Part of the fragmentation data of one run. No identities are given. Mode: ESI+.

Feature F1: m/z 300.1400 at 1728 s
```
[168.1284,193]
[181.9465,102]
[189.0771,154]
[219.1637,112]
[224.1964,145]
[240.9121,252]
[245.2092,158]
[254.1929,154]
[268.2410,280]
[283.2451,999]
```

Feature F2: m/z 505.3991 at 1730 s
```
[252.9406,296]
[329.1542,223]
[389.1264,194]
[429.2333,240]
[445.3758,181]
[447.3127,658]
[469.1915,234]
[487.4618,957]
[488.3901,659]
[497.1544,999]
```

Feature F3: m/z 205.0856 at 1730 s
```
[133.8706,62]
[205.0856,999]
```

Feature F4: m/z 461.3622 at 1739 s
```
[85.0871,424]
[99.0549,412]
[141.0948,856]
[149.0819,116]
[155.0888,636]
[289.0616,999]
[303.2198,759]
[307.1761,315]
[321.2558,307]
[443.2055,136]
```

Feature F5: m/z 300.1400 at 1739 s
```
[171.0194,119]
[174.0450,71]
[178.1772,99]
[184.1709,145]
[195.1213,70]
[215.2280,143]
[245.2650,80]
[259.0636,110]
[282.3524,278]
[283.2976,999]
```

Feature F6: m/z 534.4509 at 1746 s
```
[186.1246,142]
[256.2620,144]
[474.0934,191]
[475.2262,233]
[476.1565,313]
[477.1864,166]
[516.3559,334]
[517.3004,394]
[525.6033,185]
[534.4584,999]
```

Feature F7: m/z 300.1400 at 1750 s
```
[156.0072,276]
[168.0681,234]
[174.0931,175]
[199.0849,97]
[199.9363,147]
[240.1669,631]
[241.0925,240]
[282.1233,673]
[283.1662,999]
[284.0980,168]
```

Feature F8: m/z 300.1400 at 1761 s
```
[113.0099,162]
[178.1143,341]
[212.9888,231]
[227.2542,304]
[240.3053,218]
[241.1967,183]
[254.1834,860]
[282.1333,999]
[283.2232,756]
[284.1771,168]
```

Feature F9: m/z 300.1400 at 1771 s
```
[168.0022,86]
[206.2074,83]
[214.8478,175]
[216.1858,185]
[241.0941,98]
[245.1471,718]
[253.3061,140]
[254.1997,194]
[282.1678,296]
[283.2729,999]
```

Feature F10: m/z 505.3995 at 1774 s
```
[375.2072,184]
[386.9083,274]
[389.1271,214]
[419.9955,220]
[445.1045,387]
[447.1217,323]
[462.8961,288]
[487.3065,999]
[488.3564,596]
[497.0396,847]
```

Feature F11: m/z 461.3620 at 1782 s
```
[83.0893,92]
[85.1028,394]
[99.0846,437]
[148.9875,110]
[155.1032,604]
[289.0502,999]
[303.0975,950]
[307.1875,358]
[321.1517,307]
[443.1647,88]
```

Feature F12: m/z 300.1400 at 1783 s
```
[127.1391,86]
[138.1003,133]
[168.0966,168]
[237.2710,112]
[241.1941,185]
[245.2127,279]
[258.0905,176]
[272.9806,94]
[282.2556,958]
[283.2573,999]
```

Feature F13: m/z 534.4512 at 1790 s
```
[186.0594,204]
[449.0464,197]
[452.7274,146]
[473.9706,199]
[475.1219,407]
[476.1263,312]
[477.1622,280]
[499.0415,184]
[516.2988,501]
[517.3826,999]
```

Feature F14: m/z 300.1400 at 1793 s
```
[184.2216,12]
[193.1317,12]
[196.1381,40]
[212.2476,39]
[245.0029,49]
[253.9905,22]
[269.1802,22]
[282.2955,74]
[283.3343,52]
[300.1438,999]
```

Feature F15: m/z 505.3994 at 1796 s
```
[349.1734,104]
[387.2995,103]
[420.9179,105]
[445.3843,114]
[446.0618,134]
[447.1237,441]
[487.3643,445]
[488.3704,284]
[496.8691,370]
[505.3931,999]
```

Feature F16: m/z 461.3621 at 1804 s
```
[85.1057,362]
[99.0960,399]
[141.1178,769]
[149.0801,91]
[155.0921,609]
[289.0907,999]
[303.0710,788]
[307.1935,388]
[321.1535,285]
[461.3670,105]
```

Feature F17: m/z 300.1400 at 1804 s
```
[108.0319,144]
[134.0701,330]
[168.1071,348]
[171.1151,149]
[186.0296,116]
[214.9584,158]
[240.2179,138]
[245.1089,253]
[282.1889,556]
[283.3046,999]
```

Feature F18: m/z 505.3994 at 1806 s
```
[253.0645,262]
[417.3660,251]
[445.1669,380]
[446.4062,290]
[447.2357,418]
[448.0632,270]
[469.2915,264]
[487.4925,879]
[488.3867,245]
[497.1837,999]
```

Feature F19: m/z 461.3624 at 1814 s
```
[85.0949,414]
[99.0828,451]
[141.1188,725]
[149.0525,101]
[155.1123,544]
[289.1099,999]
[303.1148,808]
[307.2192,317]
[321.2445,256]
[461.3598,108]
```

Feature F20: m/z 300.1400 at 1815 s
```
[149.1582,129]
[162.0955,93]
[212.9485,126]
[214.8643,95]
[240.1528,301]
[242.1090,333]
[243.1510,485]
[245.2849,233]
[282.2184,147]
[283.2199,999]
```

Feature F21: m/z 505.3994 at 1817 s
```
[387.1287,277]
[389.7006,331]
[420.8807,387]
[446.5345,587]
[447.3740,831]
[459.5138,374]
[461.2829,239]
[487.2105,957]
[488.2392,595]
[496.9242,999]
```

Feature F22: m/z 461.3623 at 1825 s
```
[85.0978,462]
[99.0607,475]
[141.0803,978]
[149.0887,95]
[155.0928,748]
[289.1256,999]
[303.1122,990]
[307.1942,429]
[321.1410,332]
[443.1952,115]
```

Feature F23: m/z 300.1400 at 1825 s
```
[123.1232,425]
[198.9583,393]
[212.1046,647]
[240.0654,980]
[241.1036,890]
[245.0939,706]
[255.1207,821]
[259.1168,398]
[281.9541,548]
[283.3320,999]
```

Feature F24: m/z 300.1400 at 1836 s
```
[164.1691,142]
[166.0939,471]
[212.1736,159]
[215.2322,138]
[223.8138,123]
[240.2227,191]
[242.1448,271]
[245.0897,550]
[282.2351,918]
[283.0213,999]
```

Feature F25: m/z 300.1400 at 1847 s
```
[168.1111,92]
[171.0298,169]
[227.2732,117]
[242.0009,283]
[242.9128,114]
[244.9883,267]
[255.2003,90]
[258.1491,156]
[282.2091,228]
[283.3221,999]
```

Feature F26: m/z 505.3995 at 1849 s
```
[329.2626,344]
[373.3899,265]
[390.0103,340]
[420.4305,293]
[445.3391,547]
[447.1771,257]
[469.9076,371]
[487.3835,999]
[488.2864,731]
[496.7775,446]
```

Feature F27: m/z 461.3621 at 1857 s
```
[83.1181,87]
[99.0741,463]
[141.1815,780]
[149.0606,90]
[155.1548,674]
[289.0919,999]
[303.1250,885]
[307.1852,355]
[321.2031,333]
[443.3492,68]
```

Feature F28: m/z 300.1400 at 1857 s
```
[171.1511,182]
[177.9959,91]
[237.2683,234]
[245.1963,168]
[258.1236,146]
[259.0188,137]
[264.0297,93]
[272.2950,174]
[283.1736,999]
[286.2914,142]
```

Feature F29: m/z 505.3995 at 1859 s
```
[253.1100,279]
[420.1567,275]
[445.1504,521]
[446.1989,282]
[447.1224,536]
[448.1500,365]
[469.3018,306]
[487.3213,653]
[488.2379,874]
[496.9368,999]
```

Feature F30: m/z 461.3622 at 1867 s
```
[85.0951,356]
[99.1001,470]
[141.0807,852]
[148.9387,97]
[155.1058,701]
[289.0950,999]
[303.1424,883]
[307.1486,394]
[321.1649,303]
[461.3630,173]
```

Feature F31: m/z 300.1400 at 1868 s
```
[118.9249,118]
[211.2611,153]
[215.0311,126]
[241.0062,116]
[243.2084,151]
[254.2744,317]
[258.0377,265]
[265.3274,304]
[282.2353,765]
[283.2025,999]
```

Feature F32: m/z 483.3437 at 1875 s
```
[329.1725,537]
[343.1346,541]
[344.2479,139]
[423.1379,450]
[424.2043,243]
[425.1570,314]
[465.2684,999]
[466.3570,734]
[474.7632,150]
```

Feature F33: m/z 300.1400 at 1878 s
```
[80.9410,81]
[99.0659,51]
[169.0878,94]
[232.7344,115]
[235.0585,55]
[240.0136,125]
[241.2462,50]
[241.9448,81]
[258.2614,53]
[283.1295,999]
```

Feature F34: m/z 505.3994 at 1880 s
```
[253.0393,278]
[421.0622,332]
[445.1709,704]
[447.2374,447]
[448.1232,433]
[461.0469,374]
[486.7868,266]
[487.5325,923]
[488.5191,440]
[497.0427,999]
```

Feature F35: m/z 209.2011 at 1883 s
```
[139.0974,409]
[149.0212,999]
[152.1293,62]
[153.1441,99]
[167.0186,538]
[173.0644,35]
[182.1945,565]
[182.8945,38]
[191.0258,889]
[191.9424,33]
```

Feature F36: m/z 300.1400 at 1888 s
```
[161.0819,451]
[172.0826,269]
[240.0192,548]
[242.2574,201]
[243.1624,235]
[245.0139,955]
[259.1949,448]
[269.2509,212]
[282.3087,999]
[283.2056,932]
```

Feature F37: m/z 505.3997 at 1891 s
```
[252.9250,190]
[329.1817,178]
[387.2668,165]
[445.4096,201]
[447.1567,343]
[476.2889,177]
[487.3633,838]
[488.3936,303]
[496.9882,999]
[497.8117,210]
```

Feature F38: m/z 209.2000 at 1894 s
```
[59.0166,23]
[135.1097,40]
[139.1467,432]
[149.0109,999]
[152.1989,67]
[153.1833,75]
[167.0285,516]
[182.2231,576]
[191.0616,874]
```

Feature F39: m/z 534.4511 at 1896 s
```
[185.9936,179]
[453.2517,110]
[474.0904,85]
[475.1334,153]
[476.1834,198]
[477.1642,168]
[516.3976,224]
[517.3957,393]
[525.2911,90]
[534.4543,999]
```

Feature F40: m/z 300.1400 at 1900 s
```
[140.1342,315]
[161.0859,295]
[183.0366,685]
[187.1437,303]
[206.1481,827]
[219.0321,395]
[241.1891,360]
[245.1466,423]
[257.9337,278]
[283.3334,999]
```

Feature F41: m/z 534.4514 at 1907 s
```
[186.0668,473]
[448.8903,368]
[452.7563,251]
[474.2847,242]
[475.2182,320]
[476.1804,381]
[477.1682,274]
[499.3147,274]
[516.2377,623]
[517.2856,999]
```

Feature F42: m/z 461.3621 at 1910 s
```
[85.0775,364]
[99.0605,472]
[141.0612,818]
[149.0051,128]
[155.1032,674]
[289.0826,999]
[303.0515,919]
[307.1787,398]
[321.1244,316]
[443.2354,96]
```

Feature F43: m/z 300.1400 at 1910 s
```
[174.0442,78]
[240.1457,79]
[242.0504,56]
[243.1100,150]
[245.1267,542]
[247.0852,125]
[256.0978,118]
[257.2928,204]
[282.3166,394]
[283.2317,999]
```

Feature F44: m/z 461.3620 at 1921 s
```
[85.0681,374]
[99.0534,428]
[141.0617,818]
[155.1147,597]
[289.0411,999]
[303.1086,816]
[307.1392,373]
[321.1578,267]
[402.9746,95]
[443.2985,92]
```

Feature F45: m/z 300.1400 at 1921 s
```
[171.1584,236]
[189.2163,170]
[201.1735,273]
[212.1996,322]
[241.0197,157]
[245.0483,327]
[259.0534,487]
[268.2834,175]
[282.2899,999]
[283.3329,471]
```

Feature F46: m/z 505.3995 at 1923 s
```
[329.3454,318]
[387.2495,261]
[393.3550,174]
[420.0706,195]
[421.1845,239]
[445.2545,342]
[447.2012,363]
[487.2838,418]
[488.4344,162]
[497.1746,999]
```

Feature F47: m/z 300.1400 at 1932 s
```
[95.1173,301]
[168.1605,237]
[172.1811,264]
[222.7557,367]
[241.0966,608]
[245.1376,999]
[256.9751,280]
[258.2791,181]
[265.2469,336]
[282.2388,545]
```

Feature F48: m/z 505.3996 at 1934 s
```
[329.2714,249]
[357.1259,194]
[387.0692,336]
[420.8907,263]
[422.9595,221]
[445.2345,730]
[447.0886,856]
[487.5112,999]
[488.3783,429]
[496.9551,778]
```

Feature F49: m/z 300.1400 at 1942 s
```
[124.0072,222]
[125.0986,147]
[153.1986,233]
[163.1889,220]
[243.0137,145]
[256.1856,142]
[264.1855,440]
[266.1507,167]
[282.1516,304]
[283.3006,999]
```

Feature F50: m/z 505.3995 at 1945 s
```
[253.0687,369]
[329.2668,274]
[420.9548,281]
[422.9850,256]
[443.3593,280]
[447.2537,652]
[469.2677,423]
[487.4002,999]
[488.3409,579]
[497.1768,546]
```

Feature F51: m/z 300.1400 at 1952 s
```
[116.0982,484]
[167.0695,316]
[174.9857,375]
[212.2339,421]
[215.0733,357]
[241.1817,999]
[242.8361,335]
[245.0303,800]
[282.1100,836]
[283.3100,970]
```

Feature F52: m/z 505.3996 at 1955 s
```
[252.9559,271]
[387.1618,271]
[419.9184,259]
[445.4294,725]
[446.5076,346]
[447.1805,731]
[463.2346,213]
[487.3213,699]
[488.3220,999]
[497.0206,703]
```

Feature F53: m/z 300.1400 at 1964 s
```
[156.1299,16]
[164.0732,23]
[170.0913,33]
[202.9141,23]
[213.0391,37]
[235.2259,13]
[237.1019,16]
[240.0852,68]
[245.1603,41]
[300.1410,999]
```

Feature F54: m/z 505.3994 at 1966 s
```
[387.0414,469]
[387.8281,324]
[420.2200,365]
[445.1507,707]
[447.0231,478]
[448.0266,380]
[487.3653,600]
[488.3021,666]
[496.7874,999]
[497.4651,906]
```

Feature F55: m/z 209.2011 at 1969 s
```
[58.9452,38]
[100.1369,216]
[127.1375,22]
[139.1375,413]
[149.0122,930]
[153.1763,129]
[167.0041,505]
[173.1518,29]
[191.0193,999]
[192.1204,29]
```

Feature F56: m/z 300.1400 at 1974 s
```
[136.9983,304]
[170.1600,425]
[177.9979,785]
[214.8487,246]
[218.7542,353]
[223.0839,482]
[243.2606,999]
[262.1646,408]
[282.1770,428]
[283.2588,896]
```

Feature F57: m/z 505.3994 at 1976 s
```
[388.0791,171]
[389.1927,224]
[420.0552,167]
[445.1092,616]
[446.0260,255]
[447.0421,410]
[448.1217,236]
[487.3701,556]
[488.5504,223]
[497.0961,999]
```

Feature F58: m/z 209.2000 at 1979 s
```
[100.0713,122]
[139.1152,470]
[148.9953,999]
[151.1362,34]
[152.1835,69]
[153.1779,64]
[163.0704,56]
[166.1856,77]
[167.1315,509]
[191.0309,918]
```

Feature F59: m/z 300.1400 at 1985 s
```
[125.1065,550]
[171.1585,687]
[172.1841,528]
[188.1993,249]
[240.2525,999]
[240.9457,423]
[245.0655,952]
[267.0876,447]
[272.2065,467]
[282.0251,631]
```

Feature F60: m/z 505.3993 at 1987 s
```
[387.1563,216]
[420.4001,279]
[445.3232,377]
[446.0703,170]
[447.2711,391]
[469.2496,328]
[475.2541,164]
[487.4209,349]
[488.3678,309]
[497.0645,999]
```

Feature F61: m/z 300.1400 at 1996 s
```
[99.0671,280]
[162.1240,243]
[196.2349,257]
[206.0810,184]
[211.1199,198]
[240.2587,157]
[245.1727,827]
[272.2580,177]
[282.1320,999]
[283.2037,522]
```

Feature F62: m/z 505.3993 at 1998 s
```
[261.1380,191]
[419.8820,299]
[436.9747,330]
[444.9517,629]
[447.1340,654]
[469.2242,206]
[487.4166,999]
[488.4180,587]
[496.7571,639]
[497.4649,363]
```

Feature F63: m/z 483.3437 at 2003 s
```
[301.2331,207]
[329.1890,536]
[343.1847,516]
[423.2341,369]
[424.3041,413]
[425.1820,489]
[465.3621,999]
[466.4029,693]
[474.8175,242]
```

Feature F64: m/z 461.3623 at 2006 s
```
[99.0892,401]
[141.0859,812]
[149.0259,100]
[155.0895,650]
[289.0989,999]
[303.1123,922]
[307.1488,422]
[321.1618,296]
[403.0368,105]
[443.2397,90]
```

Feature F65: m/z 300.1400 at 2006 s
```
[183.0649,265]
[222.2091,255]
[226.0835,389]
[236.9909,295]
[241.9460,739]
[244.2833,316]
[245.1448,313]
[262.1198,246]
[281.9923,652]
[283.1013,999]
```

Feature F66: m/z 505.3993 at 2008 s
```
[329.1260,315]
[360.3260,219]
[420.9111,225]
[445.2548,459]
[447.2589,701]
[448.2967,214]
[461.3965,206]
[487.3520,999]
[488.2602,767]
[497.1118,824]
```

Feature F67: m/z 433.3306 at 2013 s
```
[85.0693,428]
[99.1009,171]
[127.0663,690]
[141.1282,672]
[148.9728,204]
[275.1180,999]
[289.0966,964]
[293.1397,246]
[307.2444,233]
[416.3527,169]
```

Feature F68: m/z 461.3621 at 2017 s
```
[85.0963,351]
[99.0810,433]
[141.0995,752]
[155.1294,525]
[289.0961,999]
[303.1058,808]
[307.1841,386]
[321.2141,243]
[403.2572,82]
[443.2339,105]
```

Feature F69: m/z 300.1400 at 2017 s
```
[188.1818,132]
[196.2450,89]
[212.1127,112]
[213.2137,115]
[215.0191,84]
[240.0284,292]
[242.1360,299]
[245.1448,330]
[258.1655,120]
[283.2845,999]
```

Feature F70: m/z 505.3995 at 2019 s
```
[386.7207,168]
[387.6954,154]
[445.4626,440]
[447.1683,420]
[448.1259,269]
[459.4573,204]
[462.4340,170]
[487.4295,346]
[488.3475,327]
[497.0385,999]
```

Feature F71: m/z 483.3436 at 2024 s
```
[329.2716,16]
[343.1921,13]
[423.2025,14]
[424.5099,12]
[425.3260,11]
[465.3231,28]
[466.3983,26]
[475.0125,7]
[483.3503,999]
```

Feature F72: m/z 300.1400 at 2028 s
```
[169.9221,213]
[187.1202,168]
[195.2258,235]
[237.1214,182]
[240.0446,406]
[243.0500,272]
[256.0115,210]
[258.0406,490]
[282.2876,443]
[283.2664,999]
```

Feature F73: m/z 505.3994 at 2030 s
```
[329.2520,221]
[388.2537,218]
[421.2076,255]
[445.5022,458]
[447.3705,688]
[469.2921,224]
[470.0837,282]
[487.4723,999]
[488.4316,783]
[497.4683,318]
```

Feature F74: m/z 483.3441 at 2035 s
```
[283.2283,8]
[329.2361,22]
[343.2549,12]
[423.1485,12]
[424.3041,11]
[425.2484,18]
[465.4209,28]
[466.3420,29]
[474.9439,8]
[483.3398,999]
```

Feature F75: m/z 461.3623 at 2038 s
```
[85.0767,364]
[99.0724,408]
[141.0807,802]
[149.0379,100]
[155.0897,518]
[289.0566,999]
[303.1031,747]
[307.1301,414]
[321.1740,334]
[403.0422,97]
```

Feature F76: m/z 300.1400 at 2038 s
```
[159.9764,25]
[170.1061,69]
[188.1919,36]
[200.1257,28]
[241.1982,24]
[245.1431,120]
[272.1526,46]
[282.2729,83]
[283.2109,79]
[300.1364,999]
```

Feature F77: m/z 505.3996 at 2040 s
```
[387.0769,372]
[388.8749,280]
[420.0293,366]
[421.1037,416]
[445.1112,498]
[446.1439,490]
[447.1148,817]
[487.4865,669]
[497.0713,999]
[501.0508,292]
```

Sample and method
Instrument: LTQ Velos ETD
Study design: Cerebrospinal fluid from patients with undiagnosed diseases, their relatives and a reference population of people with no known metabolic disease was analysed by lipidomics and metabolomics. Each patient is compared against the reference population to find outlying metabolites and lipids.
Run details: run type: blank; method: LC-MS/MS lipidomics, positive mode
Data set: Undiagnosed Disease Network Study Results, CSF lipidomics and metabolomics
